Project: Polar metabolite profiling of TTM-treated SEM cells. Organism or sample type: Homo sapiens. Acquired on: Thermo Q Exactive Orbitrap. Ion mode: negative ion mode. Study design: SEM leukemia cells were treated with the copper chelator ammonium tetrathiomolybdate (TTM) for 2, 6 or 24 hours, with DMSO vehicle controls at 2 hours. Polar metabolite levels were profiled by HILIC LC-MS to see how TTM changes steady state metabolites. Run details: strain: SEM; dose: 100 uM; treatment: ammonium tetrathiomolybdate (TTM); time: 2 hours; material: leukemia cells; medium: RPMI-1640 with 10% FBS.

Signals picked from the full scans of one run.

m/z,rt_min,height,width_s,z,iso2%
94.980,0.35,8.0e6,28,-,-
94.980,0.57,8.2e6,12,-,-
94.980,0.61,8.0e6,5,-,-
94.980,0.79,8.4e6,14,-,-
94.980,1.13,8.8e6,40,-,-
194.905,1.29,5.8e6,64,-,-
885.553,1.37,4.8e6,12,1,-
654.303,1.37,4.7e6,12,1,6
788.548,1.37,3.8e6,16,1,15
820.573,1.49,4.9e6,45,1,-
374.245,1.49,4.5e6,20,1,-
846.590,1.49,4.4e6,38,1,-
283.264,1.51,7.4e6,22,-,-
422.995,1.52,4.3e8,17,1,8
379.006,1.52,3.7e8,17,1,8
226.017,1.52,1.2e8,17,1,5
153.996,1.52,7.7e7,17,1,4
333.013,1.52,3.7e7,17,1,15
306.985,1.52,2.6e7,17,1,8
242.012,1.52,2.5e7,17,1,5
350.975,1.52,2.4e7,17,1,9
255.232,1.52,9.4e6,24,1,-
364.985,1.52,5.1e6,23,1,13
347.034,1.52,5.1e6,15,1,7
485.991,1.52,4.6e6,30,1,-
265.028,1.52,4.3e6,16,1,-
847.003,1.54,3.4e7,13,1,25
454.967,1.54,7.2e6,24,1,12
332.005,1.54,6.4e6,16,-,-
349.008,1.54,4.8e6,17,1,9
293.175,1.62,4.0e6,55,-,-
547.961,1.64,1.2e7,30,-,-
94.980,1.79,9.1e6,9,-,-
549.958,1.89,4.4e6,30,1,-
197.009,2.18,4.6e6,12,1,-
164.989,2.22,6.6e6,8,-,-
153.996,2.26,2.2e7,23,-,-
120.999,2.26,6.6e6,9,-,-
155.985,2.27,1.2e7,12,1,32
161.035,2.27,4.4e6,12,1,-
646.986,2.33,1.3e7,19,1,-
170.001,2.56,8.7e6,14,1,33
138.019,2.56,4.1e6,29,1,-
222.981,2.60,2.4e7,61,1,5
446.970,2.60,2.1e7,57,-,-
120.999,2.72,8.7e6,38,-,-
150.002,2.72,6.8e6,76,1,-
122.007,2.72,3.8e6,68,-,-
148.994,2.78,4.3e7,77,1,-
164.989,2.78,1.1e7,49,1,-
227.019,2.78,5.6e6,15,1,-
121.029,2.80,3.9e6,14,1,-
193.007,2.83,2.5e7,142,-,-
178.992,2.85,8.4e7,77,1,-
154.014,2.85,8.4e6,12,1,-
458.908,3.03,8.0e7,21,1,16
257.030,3.03,6.9e6,25,1,-
126.968,3.05,3.9e6,7,-,-
152.989,3.07,2.0e7,6,-,-
94.980,3.07,1.1e7,76,-,-
135.056,3.16,4.4e6,21,1,-
126.968,3.18,1.5e7,8,-,-
94.980,3.20,9.8e6,7,-,-
854.885,3.30,8.3e6,18,1,30
426.936,3.35,1.0e9,24,1,12
338.957,3.35,4.8e7,24,1,14
292.964,3.39,4.6e7,25,1,13
126.968,3.39,2.7e7,26,1,8
289.953,3.39,7.4e6,32,1,-
114.968,3.39,5.4e6,26,-,-
184.961,3.41,1.7e8,30,1,9
154.963,3.41,7.8e7,30,-,-
228.950,3.41,4.7e7,30,1,8
124.994,3.41,1.1e7,15,-,-
426.906,3.43,6.9e6,26,-,-
291.956,3.43,6.3e6,25,-,-
426.912,3.43,5.5e6,24,-,-
430.927,3.43,5.1e6,25,-,-
153.006,3.43,3.8e6,30,-,-
382.947,3.45,1.4e7,28,1,-
156.958,3.45,6.6e6,31,-,-
142.963,3.47,1.3e7,30,-,-
123.008,3.47,9.9e6,25,-,-
136.004,3.47,5.6e6,24,-,-
155.966,3.47,5.5e6,29,-,-
261.958,3.47,3.8e6,23,-,-
170.958,3.49,6.9e6,29,-,-
822.911,3.51,2.0e7,18,1,26
153.992,3.52,9.9e6,22,-,-
145.014,3.54,7.5e6,11,-,-
139.989,3.56,1.2e7,8,-,-
229.958,3.56,9.6e6,52,-,-
122.991,3.60,5.6e7,23,-,-
139.989,3.68,2.0e7,9,-,-
258.004,3.74,4.0e6,11,-,-
261.973,3.79,4.4e6,10,-,-
153.992,3.81,1.1e7,21,-,-
257.959,3.81,4.6e6,6,-,-
154.984,3.89,1.2e7,52,-,-
110.991,3.91,6.7e7,38,-,-
140.981,3.91,2.2e7,25,-,-
277.995,3.95,8.8e6,76,-,-
257.995,3.97,2.2e7,84,-,-
394.922,3.97,4.6e6,30,-,-
812.921,3.97,4.2e6,37,-,-
303.974,3.98,6.4e7,83,-,-
260.980,3.98,4.6e7,83,-,-
139.989,3.98,3.2e7,20,-,-
228.978,3.98,7.2e6,30,-,-
138.991,3.98,4.2e6,39,-,-
152.989,4.00,2.4e8,103,1,1
122.991,4.00,7.0e7,30,-,-
217.986,4.00,1.7e7,83,-,-
203.994,4.00,1.0e7,83,-,-
278.983,4.00,3.9e6,26,-,-
185.968,4.02,8.3e6,66,-,-
177.979,4.02,5.5e6,78,-,-
257.992,4.06,1.7e7,72,-,-
791.014,4.10,3.9e6,16,-,-
275.979,4.12,7.8e7,85,-,-
201.020,4.12,4.9e6,72,-,-
82.996,4.12,4.2e6,13,-,-
231.982,4.14,3.0e7,77,-,-
172.022,4.14,1.3e7,76,-,-
153.992,4.14,1.3e7,10,-,-
171.987,4.14,1.1e7,77,-,-
230.981,4.16,1.2e7,77,-,-
107.991,4.18,1.7e7,108,-,-
261.980,4.20,3.6e7,80,-,-
154.984,4.20,1.4e7,6,-,-
216.978,4.20,1.3e7,77,-,-
234.969,4.20,3.9e6,76,-,-
277.975,4.23,9.3e6,39,-,-
213.991,4.25,2.2e7,79,1,-
170.995,4.25,1.5e7,84,-,-
87.996,4.25,7.0e6,39,-,-
140.981,4.27,2.5e7,60,-,-
153.992,4.27,1.1e7,12,-,-
258.984,4.31,4.9e8,85,-,-
233.981,4.31,3.2e7,80,1,-
257.970,4.31,2.3e7,79,-,-
199.009,4.31,2.2e7,86,-,-
301.010,4.31,1.2e7,74,-,-
204.978,4.31,1.0e7,74,-,-
164.017,4.31,6.6e6,40,-,-
110.991,4.33,7.1e7,10,-,-
199.982,4.33,1.2e7,79,-,-
257.963,4.33,9.9e6,84,-,-
123.986,4.33,4.2e6,98,-,-
350.974,4.35,3.3e8,84,1,9
259.977,4.35,3.2e8,84,-,-
229.986,4.35,2.8e8,85,1,13
197.986,4.35,2.1e8,87,-,-
232.985,4.35,4.4e6,36,-,-
257.981,4.37,3.6e9,85,-,-
138.986,4.37,4.9e8,84,1,1
200.017,4.37,3.3e7,79,-,-
245.981,4.37,1.9e7,76,-,-
201.991,4.37,8.0e6,79,-,-
212.983,4.37,6.8e6,72,-,-
256.973,4.37,4.8e6,38,-,-
260.968,4.37,4.7e6,33,-,-
206.989,4.37,4.0e6,47,-,-
214.986,4.39,6.4e6,37,-,-
123.994,4.39,5.7e6,79,-,-
169.991,4.41,2.2e8,84,-,-
257.967,4.41,2.8e7,80,-,-
201.001,4.41,5.9e6,32,-,-
259.984,4.43,4.0e8,85,1,-
273.976,4.43,7.1e7,83,-,-
155.000,4.43,3.7e7,86,-,-
168.983,4.43,1.6e7,103,-,-
135.986,4.43,8.8e6,61,-,-
162.002,4.43,7.2e6,74,-,-
225.996,4.43,5.3e6,51,-,-
122.991,4.44,6.8e7,38,-,-
227.004,4.44,2.3e7,82,-,-
123.998,4.44,1.2e7,71,-,-
261.974,4.44,7.5e6,9,-,-
175.009,4.44,6.7e6,77,-,-
98.743,4.46,6.8e6,101,-,-
139.985,4.50,4.6e6,75,-,-
260.992,4.52,4.0e7,82,-,-
278.983,4.54,4.7e6,43,-,-
196.978,4.58,7.1e7,79,-,-
242.981,4.58,2.3e7,84,-,-
153.992,4.58,1.3e7,39,-,-
261.995,4.58,8.2e6,55,-,-
205.973,4.58,4.5e6,17,-,-
226.008,4.58,4.1e6,60,-,-
215.994,4.60,8.1e6,80,-,-
394.922,4.60,6.2e6,55,-,-
120.999,4.60,4.0e6,33,-,-
139.989,4.62,2.9e7,8,-,-
244.972,4.62,1.2e7,75,-,-
124.994,4.62,1.0e7,37,-,-
151.981,4.62,8.2e6,91,-,-
275.972,4.62,7.1e6,82,-,-
111.994,4.62,5.2e6,92,-,-
396.969,4.64,5.9e7,36,-,-
